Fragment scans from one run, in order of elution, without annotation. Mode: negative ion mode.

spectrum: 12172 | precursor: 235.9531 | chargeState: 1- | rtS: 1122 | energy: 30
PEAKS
217.9091 <4>
61.9872 <100>

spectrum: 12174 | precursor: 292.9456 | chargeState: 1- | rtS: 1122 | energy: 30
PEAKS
274.8806 <100>
232.9242 <19>

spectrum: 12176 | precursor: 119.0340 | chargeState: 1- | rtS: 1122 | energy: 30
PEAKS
113.8840 <85>
111.9358 <91>
99.0058 <81>
76.1050 <83>
57.0097 <100>

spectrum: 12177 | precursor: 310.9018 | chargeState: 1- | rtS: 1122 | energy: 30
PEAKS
292.8912 <57>
274.8806 <100>

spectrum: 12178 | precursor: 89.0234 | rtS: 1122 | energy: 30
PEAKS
89.0233 <100>
87.0076 <2>
85.9618 <1>
71.0127 <2>
60.9920 <2>

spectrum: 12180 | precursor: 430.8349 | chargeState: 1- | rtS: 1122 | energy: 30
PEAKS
412.8246 <100>

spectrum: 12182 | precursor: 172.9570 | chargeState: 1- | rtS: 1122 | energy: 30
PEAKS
172.9571 <14>
154.9465 <100>

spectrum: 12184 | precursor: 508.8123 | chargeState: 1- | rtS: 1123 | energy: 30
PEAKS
508.8125 <100>
490.8018 <41>
412.8245 <4>

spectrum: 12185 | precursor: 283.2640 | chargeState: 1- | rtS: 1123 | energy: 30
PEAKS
283.2640 <100>
201.0248 <2>

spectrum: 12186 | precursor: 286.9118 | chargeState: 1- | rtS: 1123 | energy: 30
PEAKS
232.9243 <100>

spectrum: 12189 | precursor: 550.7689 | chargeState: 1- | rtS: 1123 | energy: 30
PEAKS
550.7693 <100>
532.7582 <53>
519.6967 <2>
508.8134 <3>
274.8800 <9>
269.2508 <2>
237.0229 <2>

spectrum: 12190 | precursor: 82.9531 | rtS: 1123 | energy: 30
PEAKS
82.9531 <100>
66.9581 <4>

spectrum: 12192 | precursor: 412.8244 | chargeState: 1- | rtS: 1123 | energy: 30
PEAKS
412.8246 <100>
370.8677 <1>
82.9531 <2>

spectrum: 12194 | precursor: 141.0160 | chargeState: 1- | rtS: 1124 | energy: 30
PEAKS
80.7756 <16>
62.1977 <15>
62.0161 <15>
59.0127 <100>
56.2024 <13>
53.2882 <16>
52.8450 <14>
51.6073 <16>

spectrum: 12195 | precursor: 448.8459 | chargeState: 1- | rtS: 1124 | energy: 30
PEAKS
412.8247 <100>

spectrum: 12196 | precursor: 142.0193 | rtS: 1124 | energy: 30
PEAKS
137.0354 <28>
106.0514 <28>
91.8591 <28>
73.0192 <27>
60.0160 <71>
59.0127 <100>
53.0543 <23>

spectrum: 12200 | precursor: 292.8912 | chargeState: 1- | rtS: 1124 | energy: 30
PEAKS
292.8914 <25>
274.8809 <100>
232.9245 <18>

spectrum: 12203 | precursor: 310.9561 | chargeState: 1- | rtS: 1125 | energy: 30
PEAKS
292.8913 <56>
274.8807 <100>

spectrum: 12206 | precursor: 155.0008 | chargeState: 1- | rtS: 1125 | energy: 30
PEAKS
59.0127 <100>

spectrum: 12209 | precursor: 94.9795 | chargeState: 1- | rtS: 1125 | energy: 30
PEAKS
94.9795 <26>
76.9689 <100>

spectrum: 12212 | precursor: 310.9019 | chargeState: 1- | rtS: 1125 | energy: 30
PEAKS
292.8913 <59>
274.8807 <100>

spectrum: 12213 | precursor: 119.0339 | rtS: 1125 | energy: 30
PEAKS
99.9732 <52>
97.0658 <42>
59.0127 <100>
56.9542 <45>

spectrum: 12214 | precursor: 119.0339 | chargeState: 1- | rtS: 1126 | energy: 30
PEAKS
94.0289 <100>
79.3468 <82>
74.7804 <86>
73.8034 <78>
70.7139 <75>
61.5385 <77>

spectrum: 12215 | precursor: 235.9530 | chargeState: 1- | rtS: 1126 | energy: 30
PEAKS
217.9089 <4>
61.9872 <100>

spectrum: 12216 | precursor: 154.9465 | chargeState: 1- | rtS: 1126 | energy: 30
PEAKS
154.9465 <23>
59.0127 <100>

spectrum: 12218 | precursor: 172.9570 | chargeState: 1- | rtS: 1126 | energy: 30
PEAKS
172.9571 <13>
154.9464 <100>

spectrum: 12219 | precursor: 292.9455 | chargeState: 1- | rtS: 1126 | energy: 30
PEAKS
274.8807 <100>
232.9243 <18>

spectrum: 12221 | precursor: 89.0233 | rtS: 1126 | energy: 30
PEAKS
89.0233 <100>
71.0654 <1>
71.0127 <2>
69.8921 <1>
60.9919 <2>
54.9825 <1>

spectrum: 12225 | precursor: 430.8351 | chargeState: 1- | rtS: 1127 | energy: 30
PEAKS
412.8248 <100>

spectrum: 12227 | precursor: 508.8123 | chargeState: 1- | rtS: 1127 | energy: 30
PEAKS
508.8123 <100>
490.8016 <41>
412.8243 <5>

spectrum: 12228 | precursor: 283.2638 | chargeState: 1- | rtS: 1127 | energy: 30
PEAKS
283.2640 <100>
201.0249 <1>

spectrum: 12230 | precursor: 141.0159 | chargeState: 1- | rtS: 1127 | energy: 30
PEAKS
124.2202 <15>
107.2796 <17>
103.8082 <17>
91.5624 <15>
67.8830 <22>
66.3814 <13>
62.5218 <14>
59.0127 <100>
53.9266 <14>
51.0917 <16>

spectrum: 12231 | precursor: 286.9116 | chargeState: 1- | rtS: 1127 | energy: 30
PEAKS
232.9243 <100>

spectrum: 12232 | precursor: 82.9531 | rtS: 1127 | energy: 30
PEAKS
82.9531 <100>
66.9581 <3>

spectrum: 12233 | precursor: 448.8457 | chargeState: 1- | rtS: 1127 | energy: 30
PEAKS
412.8248 <100>

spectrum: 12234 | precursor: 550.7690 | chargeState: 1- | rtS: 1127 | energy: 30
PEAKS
550.7690 <100>
532.7578 <57>
508.8113 <3>
363.0215 <2>
274.8813 <10>
236.9717 <2>
226.9340 <2>
226.9217 <3>

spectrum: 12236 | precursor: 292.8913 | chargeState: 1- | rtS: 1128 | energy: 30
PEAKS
292.8913 <26>
274.8808 <100>
232.9244 <19>

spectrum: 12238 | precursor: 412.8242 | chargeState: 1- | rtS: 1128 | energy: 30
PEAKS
412.8246 <100>
370.8683 <1>
82.9530 <2>

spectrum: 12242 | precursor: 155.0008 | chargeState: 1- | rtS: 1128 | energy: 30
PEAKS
59.0127 <100>

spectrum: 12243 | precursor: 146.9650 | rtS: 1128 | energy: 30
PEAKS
110.7368 <9>
82.5660 <8>
61.9872 <100>
51.4783 <10>
50.7413 <9>
50.7011 <9>

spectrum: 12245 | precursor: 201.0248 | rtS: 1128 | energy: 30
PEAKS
201.0249 <31>
159.0141 <3>
157.0348 <11>
59.0127 <100>

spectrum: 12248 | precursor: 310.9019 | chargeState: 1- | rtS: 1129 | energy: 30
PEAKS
292.8912 <58>
274.8806 <100>

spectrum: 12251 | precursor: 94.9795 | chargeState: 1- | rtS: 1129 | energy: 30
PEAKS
94.9795 <26>
76.9689 <100>

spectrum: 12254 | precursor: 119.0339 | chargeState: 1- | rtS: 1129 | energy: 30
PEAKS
103.3653 <72>
98.3449 <69>
80.2843 <72>
64.0614 <100>
59.4861 <65>
55.8843 <81>
50.7467 <76>

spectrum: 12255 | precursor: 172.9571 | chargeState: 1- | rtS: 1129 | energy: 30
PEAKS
172.9571 <13>
154.9464 <100>

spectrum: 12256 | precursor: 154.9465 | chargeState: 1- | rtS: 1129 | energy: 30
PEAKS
154.9464 <26>
59.0127 <100>

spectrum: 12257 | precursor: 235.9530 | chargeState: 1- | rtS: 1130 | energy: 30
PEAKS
217.9093 <5>
61.9872 <100>

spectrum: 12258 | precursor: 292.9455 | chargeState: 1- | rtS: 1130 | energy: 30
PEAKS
274.8808 <100>
232.9244 <19>

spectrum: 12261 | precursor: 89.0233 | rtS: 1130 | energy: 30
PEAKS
89.0234 <100>
87.0078 <3>
80.8871 <1>
71.0127 <3>

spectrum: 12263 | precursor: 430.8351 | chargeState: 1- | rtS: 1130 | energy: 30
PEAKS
412.8248 <100>

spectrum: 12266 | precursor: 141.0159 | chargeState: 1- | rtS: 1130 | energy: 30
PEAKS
115.4771 <16>
106.5016 <19>
97.6092 <18>
95.5226 <17>
93.9144 <21>
75.2395 <19>
74.7430 <17>
70.4878 <17>
66.8635 <16>
64.7632 <16>
59.0127 <100>
52.8217 <19>

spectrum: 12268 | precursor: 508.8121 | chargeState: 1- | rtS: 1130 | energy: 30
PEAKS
508.8124 <100>
490.8018 <39>
412.8241 <5>

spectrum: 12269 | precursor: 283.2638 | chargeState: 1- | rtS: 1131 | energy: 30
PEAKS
283.2640 <100>
201.0249 <2>

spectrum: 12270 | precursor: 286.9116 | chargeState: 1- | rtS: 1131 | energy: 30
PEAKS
232.9242 <100>

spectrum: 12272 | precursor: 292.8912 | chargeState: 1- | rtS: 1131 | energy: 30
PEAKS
292.8912 <26>
274.8807 <100>
232.9242 <18>

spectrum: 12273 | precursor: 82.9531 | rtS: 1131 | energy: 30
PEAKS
82.9530 <100>
66.9581 <4>

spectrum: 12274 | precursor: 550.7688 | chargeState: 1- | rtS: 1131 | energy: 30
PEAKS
550.7691 <100>
532.7584 <59>
508.8130 <3>
300.0385 <3>
274.8806 <10>

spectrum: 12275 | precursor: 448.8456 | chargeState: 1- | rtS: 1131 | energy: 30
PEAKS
412.8248 <100>

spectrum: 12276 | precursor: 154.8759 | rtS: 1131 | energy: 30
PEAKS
59.0127 <100>

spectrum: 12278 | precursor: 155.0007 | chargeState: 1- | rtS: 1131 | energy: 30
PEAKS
59.0127 <100>

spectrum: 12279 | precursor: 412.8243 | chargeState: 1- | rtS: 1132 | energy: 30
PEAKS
412.8246 <100>
82.9530 <2>

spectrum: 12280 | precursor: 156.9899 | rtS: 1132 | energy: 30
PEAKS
61.0169 <7>
59.0127 <100>

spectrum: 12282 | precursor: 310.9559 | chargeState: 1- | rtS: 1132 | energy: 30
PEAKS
292.8913 <58>
274.8807 <100>

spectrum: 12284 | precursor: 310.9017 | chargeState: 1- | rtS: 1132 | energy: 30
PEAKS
292.8913 <59>
274.8807 <100>
232.9243 <3>

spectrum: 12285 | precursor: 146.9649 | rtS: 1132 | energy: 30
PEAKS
127.6267 <8>
117.6321 <6>
72.6252 <8>
69.3281 <6>
61.9872 <100>
61.2182 <6>
56.8304 <6>

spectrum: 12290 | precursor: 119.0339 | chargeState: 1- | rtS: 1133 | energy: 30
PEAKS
111.9729 <88>
95.0865 <91>
64.9632 <100>
63.0704 <74>

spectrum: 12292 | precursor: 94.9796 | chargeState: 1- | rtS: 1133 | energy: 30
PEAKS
94.9796 <27>
76.9690 <100>

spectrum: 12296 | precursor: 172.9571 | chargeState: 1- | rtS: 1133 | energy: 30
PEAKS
172.9571 <13>
154.9464 <100>

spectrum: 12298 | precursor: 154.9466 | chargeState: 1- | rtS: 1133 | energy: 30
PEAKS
154.9465 <24>
59.0127 <100>

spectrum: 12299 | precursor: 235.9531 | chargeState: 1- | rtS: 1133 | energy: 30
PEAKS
217.9093 <5>
61.9872 <100>

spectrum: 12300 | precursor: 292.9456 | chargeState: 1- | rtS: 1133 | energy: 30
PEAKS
274.8808 <100>
232.9244 <19>

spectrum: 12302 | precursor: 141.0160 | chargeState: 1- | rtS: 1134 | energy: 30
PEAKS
112.1331 <18>
66.6346 <18>
65.8480 <19>
59.0127 <100>
54.2083 <16>
52.0711 <19>

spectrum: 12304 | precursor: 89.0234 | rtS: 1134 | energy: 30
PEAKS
89.0234 <100>
87.0078 <2>
83.9106 <1>
71.0128 <3>
60.9920 <2>
58.0554 <1>

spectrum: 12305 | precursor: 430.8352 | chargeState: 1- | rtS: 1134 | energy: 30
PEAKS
412.8246 <100>

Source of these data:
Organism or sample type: Mus musculus
MS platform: Thermo Q Exactive HF-X Orbitrap
Study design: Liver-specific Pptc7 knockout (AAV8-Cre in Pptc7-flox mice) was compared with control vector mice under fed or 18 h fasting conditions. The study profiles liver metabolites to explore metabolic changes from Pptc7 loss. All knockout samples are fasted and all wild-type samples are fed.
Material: Liver
Extract: acetonitrile/methanol/water 4/4/2
Treatment: fed (control)
Method: HILIC negative mode
Genotype: wild type
Data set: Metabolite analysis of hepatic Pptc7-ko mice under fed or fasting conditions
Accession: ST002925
